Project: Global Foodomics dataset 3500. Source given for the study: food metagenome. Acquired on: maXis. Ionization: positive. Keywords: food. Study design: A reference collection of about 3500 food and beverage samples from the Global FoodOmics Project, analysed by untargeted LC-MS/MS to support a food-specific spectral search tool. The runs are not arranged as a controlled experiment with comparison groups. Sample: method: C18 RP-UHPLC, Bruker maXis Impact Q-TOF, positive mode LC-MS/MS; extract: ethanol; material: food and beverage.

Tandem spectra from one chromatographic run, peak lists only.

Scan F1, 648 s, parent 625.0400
475.9939 22
477.9894 42
540.0068 104
558.0168 38
622.0294 999
623.0319 174

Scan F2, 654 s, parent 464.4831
463.2987 55
464.4824 999

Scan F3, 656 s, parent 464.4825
464.4142 52
464.4832 999

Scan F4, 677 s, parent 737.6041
119.0860 50
319.2263 78
453.3401 165
455.3511 303
457.3108 121
457.3636 326
458.3731 72
601.4827 63
602.4854 49
671.5676 89
672.5632 51
734.5792 51
735.5828 242
737.6046 999

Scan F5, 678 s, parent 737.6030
303.2294 55
319.2273 61
453.3380 108
455.3508 187
456.3524 82
457.3017 63
457.3638 292
458.3733 100
459.3276 72
601.4803 73
671.5630 141
734.5771 55
735.5943 193
737.6044 999

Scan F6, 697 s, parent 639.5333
335.2989 72
336.2932 46
337.3145 112
639.5330 999

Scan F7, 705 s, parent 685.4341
685.4370 999

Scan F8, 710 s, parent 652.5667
322.3095 65
370.3023 93
372.3229 54
376.3677 68
652.5650 999

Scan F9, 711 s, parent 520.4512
519.3459 67
520.3110 60
520.3998 86
520.4509 999

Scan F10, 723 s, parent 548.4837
545.4107 35
548.4825 999

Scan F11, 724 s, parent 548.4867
548.4830 999

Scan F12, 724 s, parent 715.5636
133.1008 96
433.3073 999
434.3133 275
435.3133 111
437.3365 92
712.5817 67
713.5395 40
713.6027 95
715.5605 256

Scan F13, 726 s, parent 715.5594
133.1033 117
433.3070 999
434.3115 405
713.5479 36
715.5670 191

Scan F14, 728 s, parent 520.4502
517.3773 57
520.4501 999

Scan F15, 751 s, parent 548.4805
548.4837 999

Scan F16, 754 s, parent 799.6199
119.0828 53
120.0913 41
217.1570 80
239.1410 157
303.2278 33
517.3670 89
518.3704 46
519.3168 39
519.3821 999
520.3860 290
521.3926 100
799.6216 253

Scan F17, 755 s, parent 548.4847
545.3708 25
545.4022 39
546.3915 26
548.4815 999

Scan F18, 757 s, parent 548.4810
545.4036 38
546.4675 33
548.4825 999

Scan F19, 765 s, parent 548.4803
298.3545 47
546.4671 36
548.4823 999

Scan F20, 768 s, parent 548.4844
545.4003 42
548.4813 999

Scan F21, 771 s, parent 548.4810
548.4815 999

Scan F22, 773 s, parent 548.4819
548.4821 999
